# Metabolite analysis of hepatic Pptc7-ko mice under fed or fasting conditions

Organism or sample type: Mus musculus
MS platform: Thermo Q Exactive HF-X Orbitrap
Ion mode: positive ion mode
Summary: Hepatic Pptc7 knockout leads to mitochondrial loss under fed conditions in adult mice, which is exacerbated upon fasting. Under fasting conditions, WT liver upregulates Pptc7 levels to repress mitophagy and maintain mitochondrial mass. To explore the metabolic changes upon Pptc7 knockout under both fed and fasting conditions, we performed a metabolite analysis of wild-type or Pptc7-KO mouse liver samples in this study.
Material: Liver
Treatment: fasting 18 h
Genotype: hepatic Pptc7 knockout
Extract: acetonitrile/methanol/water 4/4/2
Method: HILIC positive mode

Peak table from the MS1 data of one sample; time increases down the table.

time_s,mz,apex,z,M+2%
486,114.067,1.0e6,-,-
486,430.353,9.9e5,1,-
486,82.946,9.0e5,-,-
486,121.975,8.9e5,-,-
486,428.337,6.5e5,1,-
486,139.123,4.2e5,-,-
486,130.109,3.2e5,-,-
486,168.077,3.2e5,-,-
486,156.088,2.6e5,-,-
486,144.138,2.6e5,-,-
486,574.317,2.4e5,-,-
487,438.321,2.4e6,1,-
487,274.274,1.1e6,1,-
487,310.200,1.1e6,1,-
487,400.306,7.4e5,-,-
487,356.243,6.2e5,-,-
487,460.269,4.4e5,-,-
487,458.348,4.3e5,-,-
487,102.092,4.2e5,-,-
487,318.300,4.2e5,-,-
487,484.364,4.0e5,-,-
487,330.227,3.6e5,-,-
487,229.143,3.0e5,-,-
487,222.152,2.9e5,-,-
487,460.363,2.9e5,-,-
487,560.311,2.6e5,-,-
487,305.160,2.5e5,-,-
487,85.029,2.5e5,-,-
487,473.265,1.5e6,1,-
487,600.282,5.8e5,-,-
487,398.290,4.0e5,-,-
487,244.954,2.7e5,-,-
488,510.356,2.0e6,1,-
488,558.296,1.4e6,1,-
488,624.326,7.3e5,-,-
488,211.012,6.4e5,-,-
488,532.337,6.0e5,-,-
488,618.308,5.2e5,-,-
488,527.314,3.5e5,-,-
488,434.288,3.5e5,-,-
488,123.941,3.2e5,-,-
488,508.341,3.1e5,-,-
488,105.996,2.9e5,-,-
488,627.298,2.7e5,-,-
488,302.305,2.7e5,-,-
489,600.327,2.1e6,1,22
489,578.330,1.0e6,1,16
489,576.281,8.9e5,1,-
489,284.972,8.2e5,-,-
489,616.290,7.1e5,1,-
489,515.313,6.6e5,-,-
489,332.243,6.3e5,1,-
489,402.322,5.1e5,-,-
489,621.304,4.7e5,-,-
489,279.647,4.0e5,-,-
489,507.325,3.7e5,-,-
489,437.193,3.7e5,-,-
489,189.123,3.5e5,-,-
489,228.022,3.2e5,-,-
489,242.100,3.1e5,-,-
489,554.392,3.0e5,-,-
489,643.285,2.9e5,-,-
489,229.155,2.7e5,-,-
489,281.952,2.6e5,-,-
489,594.308,1.6e6,1,-
489,603.297,1.6e6,1,-
489,286.201,1.4e6,1,-
489,516.306,1.1e6,1,-
489,408.272,7.2e5,1,-
489,991.672,5.4e5,-,-
489,288.160,5.2e5,-,-
489,701.409,4.4e5,-,-
489,478.330,4.4e5,-,-
489,79.990,4.2e5,-,-
489,350.187,3.5e5,2,-
489,288.253,3.2e5,-,-
489,453.167,2.8e5,-,-
489,459.248,2.5e5,-,-
490,410.289,8.6e5,1,-
490,120.966,6.3e5,-,-
490,583.324,3.7e5,-,-
490,504.306,3.1e5,-,-
490,482.324,1.0e6,1,-
490,125.108,7.3e5,-,-
490,130.098,7.2e5,-,-
490,406.256,3.8e5,-,-
490,508.377,3.1e5,-,-
491,202.969,9.0e5,-,-
491,804.551,3.7e5,-,-
491,329.007,3.6e5,-,-
491,398.241,3.1e5,-,-
492,210.050,3.1e6,1,-
492,468.309,6.7e5,-,-
492,286.036,3.6e5,-,-
492,292.053,3.5e5,-,-
492,207.113,3.5e5,-,-
492,368.039,3.2e5,-,-
492,144.081,2.9e5,-,-
492,482.361,1.0e6,1,-
492,103.055,4.9e5,-,-
492,226.024,2.8e5,-,-
492,132.084,2.8e5,-,-
492,504.343,2.5e5,-,-
493,274.201,6.0e5,1,-
494,107.967,1.1e6,-,-
494,165.102,7.0e5,-,-
494,124.087,8.3e5,-,-
494,828.551,3.4e5,-,-
494,101.060,3.2e5,-,-
495,358.259,3.1e6,1,-
495,360.274,3.0e6,1,-
495,382.258,3.3e5,-,-
495,307.122,2.9e5,-,-
495,380.241,2.8e5,-,-
496,74.097,1.5e6,1,-
496,136.062,7.9e5,-,-
496,330.227,3.1e5,-,-
496,570.283,2.5e5,-,-
497,156.954,5.4e5,-,-
497,100.113,2.6e5,-,-
498,111.092,6.3e5,-,-
498,209.092,3.3e5,-,-
498,112.087,6.6e5,-,-
498,526.314,3.8e5,1,-
498,356.243,2.9e5,-,-
499,101.071,8.8e5,-,-
499,117.103,5.1e5,-,-
499,172.119,3.4e5,-,-
500,166.090,4.0e5,-,-
500,146.118,3.6e5,-,-
500,512.335,2.6e5,-,-
500,282.167,1.4e6,1,-
500,156.113,9.5e5,1,-
500,240.109,3.2e5,-,-
500,262.091,2.8e5,-,-
501,147.076,4.0e5,-,-
502,115.087,2.5e6,1,-
502,498.283,3.1e5,-,-
502,430.316,2.9e5,-,-
502,685.436,2.0e6,1,13
502,293.078,1.8e6,1,-
502,217.092,1.4e6,1,-
502,258.069,1.2e6,1,-
502,277.101,1.0e6,1,13
502,794.548,7.7e5,1,-
502,255.119,7.6e5,1,9
502,364.152,7.5e5,1,-
502,334.055,7.2e5,1,-
502,340.072,6.9e5,-,-
502,342.170,5.6e5,-,-
502,405.128,5.5e5,1,-
502,781.555,5.1e5,-,-
502,389.151,3.8e5,1,-
502,318.077,3.3e5,-,-
502,416.058,3.1e5,-,-
502,476.202,2.6e5,-,-
502,261.043,2.4e5,-,-
503,173.128,2.4e6,1,-
503,192.040,1.2e6,1,9
503,329.142,7.7e5,1,-
503,271.096,6.8e5,-,-
503,133.099,6.1e5,-,-
503,236.074,5.1e5,-,-
503,502.280,3.8e5,1,-
503,312.049,3.3e5,-,-
503,411.145,3.0e5,-,-
503,386.867,2.9e5,-,-
503,428.301,2.8e5,-,-
503,316.212,1.9e6,1,-
503,74.072,1.9e6,-,-
503,750.522,1.5e6,1,12
504,148.993,7.5e5,-,-
505,245.222,9.2e5,1,-
505,170.129,6.3e5,-,-
505,85.077,3.7e5,-,-
505,145.097,2.9e5,-,-
505,177.102,3.2e6,1,-
505,190.097,1.1e6,-,-
505,173.071,7.1e5,-,-
505,174.149,6.8e5,1,-
505,235.108,5.5e5,-,-
505,111.092,5.4e5,-,-
505,159.113,3.1e5,-,-
505,529.980,2.7e5,2,-
505,623.349,2.5e5,1,-
506,112.087,7.6e5,-,-
507,130.123,1.4e6,-,-
507,162.149,8.2e5,-,-
507,124.087,7.9e5,1,-
507,97.077,2.4e5,-,-
508,659.405,4.2e5,1,-
509,180.150,2.8e5,-,-
509,148.025,7.0e5,-,-
509,199.101,5.5e5,-,-
509,192.102,4.8e5,1,-
509,952.401,2.4e5,1,-
511,265.177,1.1e6,1,-
511,434.313,3.5e5,1,-
512,159.092,1.2e6,1,-
512,249.061,6.2e5,1,-
513,284.099,1.0e6,1,-
513,152.057,8.9e5,-,-
513,158.084,4.5e5,-,-
513,304.212,2.0e6,1,-
513,98.097,8.7e5,-,-
513,306.081,4.9e5,-,-
513,613.282,2.8e5,1,-
514,168.150,1.8e6,1,-
514,268.152,5.0e5,1,-
514,253.239,4.1e5,-,-
514,317.270,2.5e5,-,-
515,302.196,2.6e6,1,-
515,217.092,7.1e5,-,-
515,100.087,6.5e5,-,-
515,277.101,5.5e5,1,18
515,572.337,3.6e5,-,-
515,271.096,3.5e5,-,-
515,405.128,3.2e5,-,-
515,364.152,2.9e5,-,-
515,126.066,2.9e5,-,-
515,329.142,2.8e5,-,-
515,132.200,2.4e5,-,-
515,108.081,2.4e5,-,-
515,139.098,1.8e6,-,-
515,293.078,1.2e6,-,-
515,120.102,1.0e6,-,-
515,234.196,8.3e5,1,-
515,334.055,6.9e5,1,-
515,255.119,4.4e5,-,-
515,599.549,4.2e5,2,-
515,69.071,3.9e5,-,-
515,114.103,3.8e5,-,-
515,113.108,3.5e5,-,-
515,318.077,3.4e5,1,-
515,236.074,2.9e5,-,-
516,102.092,1.3e6,1,-
516,220.181,4.0e5,1,-
516,416.058,3.4e5,-,-
516,140.118,2.4e5,-,-
517,112.087,4.8e5,-,-
517,199.999,2.9e6,1,-
517,199.001,1.7e6,-,-
517,200.997,7.2e5,-,-
519,623.349,5.8e5,1,-
520,158.118,2.1e6,1,-
520,659.405,6.6e5,1,11
520,149.063,4.1e5,-,-
521,597.334,5.1e5,1,-
521,621.333,2.5e5,1,-
522,164.074,1.6e6,1,5
522,281.952,4.5e5,-,-
522,208.075,3.1e5,-,-
522,411.010,2.5e5,-,-
522,240.975,2.4e5,-,-
522,118.098,4.0e5,-,-
524,351.001,7.8e5,-,-
524,189.970,3.6e5,-,-
524,187.999,3.2e5,-,-
524,555.198,3.8e5,1,-
524,201.052,3.0e5,-,-
524,224.100,2.8e5,-,-
525,202.119,1.2e6,1,-
526,271.973,4.2e5,-,-
526,154.084,9.3e5,1,-
526,190.155,4.7e5,-,-
526,189.135,3.7e5,-,-
528,329.007,7.8e5,-,-
528,249.001,2.9e5,-,-
528,360.958,2.8e5,-,-
528,248.005,2.6e5,-,-
530,263.031,5.3e5,-,-
530,226.144,2.4e5,-,-
530,206.077,2.1e6,-,-
530,247.004,1.9e6,-,-
530,426.987,6.9e5,-,-
530,433.004,4.0e5,-,-
532,254.136,3.1e6,1,-
532,104.053,3.0e5,-,-
532,282.120,1.9e6,1,-
532,133.032,1.2e6,1,-
532,194.022,8.5e5,-,-
532,102.038,5.1e5,-,-
533,130.086,9.4e5,1,-
533,199.039,5.2e5,-,-
533,265.177,4.1e5,1,-
533,206.040,3.2e5,-,-
535,162.076,6.4e5,-,-
535,539.221,2.7e5,-,-
536,101.071,8.2e5,-,-
537,263.985,3.0e5,-,-
537,508.990,2.8e5,-,-
537,270.002,2.7e5,-,-
537,430.316,3.4e5,-,-
537,128.954,3.2e5,-,-
538,103.087,3.2e6,1,-
539,502.973,5.0e5,1,-
541,344.984,2.2e6,1,-
541,166.051,1.3e6,-,-
541,404.993,5.4e5,-,-
541,486.996,2.9e5,-,-
541,178.086,2.6e5,-,-
542,150.112,5.5e5,-,-
542,183.061,3.9e5,-,-
543,165.100,4.6e5,-,-
543,182.058,3.6e5,-,-
543,276.180,1.2e6,1,-
543,162.014,6.3e5,-,-
543,124.076,2.5e5,-,-
544,190.155,5.2e5,-,-
544,184.003,3.2e5,-,-
545,185.021,8.3e5,-,-
545,118.123,6.8e5,-,-
545,154.084,4.8e5,-,-
545,230.125,2.8e5,-,-
545,379.994,8.5e5,1,-
545,117.102,3.0e5,-,-
545,154.134,2.6e5,-,-
546,182.032,2.2e6,-,-
546,304.008,9.8e5,-,-
546,420.970,9.3e5,-,-
546,339.017,8.9e5,-,-
546,323.040,7.9e5,-,-
546,338.967,6.6e5,1,-
546,364.016,6.2e5,-,-
546,225.207,6.1e5,-,-
546,206.027,6.1e5,-,-
546,100.087,5.0e5,-,-
546,282.013,4.4e5,-,-
546,278.955,4.0e5,-,-
547,101.071,8.5e5,-,-
547,178.144,6.7e5,-,-
547,148.097,5.5e5,-,-
547,225.029,4.1e5,-,-
547,188.176,3.6e5,-,-
547,322.990,3.1e5,-,-
547,244.111,3.7e5,-,-
548,139.018,6.2e5,-,-
548,118.123,4.8e5,-,-
548,122.071,4.0e5,-,-
548,686.136,2.5e5,2,-
548,140.002,3.2e6,-,-
548,265.112,1.3e6,1,-
548,166.055,4.7e5,-,-
548,139.050,2.5e5,-,-
549,167.154,1.3e6,1,-
549,297.991,9.5e5,-,-
549,223.008,6.0e5,-,-
549,157.097,3.5e5,-,-
550,320.039,4.9e5,-,-
550,178.131,3.9e5,-,-
550,162.014,2.5e5,-,-
551,118.003,2.7e6,-,-
551,200.023,1.3e6,-,-
551,241.049,1.1e6,-,-
551,251.196,9.4e5,-,-
551,218.150,7.3e5,-,-
551,139.960,5.5e5,-,-
551,217.166,5.3e5,-,-
551,304.074,5.3e5,-,-
551,382.190,5.0e5,-,-
551,364.082,4.9e5,-,-
551,274.164,3.9e5,-,-
551,183.025,2.9e5,-,-
551,244.053,2.9e5,-,-
551,380.060,1.3e6,-,-
551,294.213,1.3e6,-,-
551,282.080,9.5e5,-,-
551,118.172,5.5e5,-,-
551,358.065,5.0e5,-,-
551,263.085,3.9e5,-,-
551,339.138,3.9e5,-,-
551,225.072,3.6e5,-,-
551,299.060,3.5e5,-,-
551,167.055,2.5e5,-,-
552,258.144,1.1e6,-,-
552,225.045,2.7e5,-,-
552,234.027,2.4e5,-,-
553,241.103,1.1e6,-,-
553,102.055,4.2e5,-,-
553,140.475,3.6e5,-,-
553,256.878,3.6e5,-,-
553,548.179,3.5e5,-,-
553,257.414,2.8e5,-,-
553,162.050,3.0e6,-,-
553,333.133,2.9e6,1,-
553,222.071,2.1e6,-,-
553,118.401,1.7e6,-,-
553,74.097,1.7e6,-,-
553,415.136,1.7e6,-,-
553,117.773,1.6e6,-,-
553,200.077,1.6e6,-,-
553,195.599,1.3e6,-,-
553,141.065,1.1e6,-,-
553,317.156,9.5e5,-,-
553,132.138,9.2e5,-,-
553,157.573,8.9e5,-,-
553,254.138,8.3e5,-,-
553,339.150,7.6e5,-,-
553,279.063,7.3e5,-,-
553,279.129,5.5e5,-,-
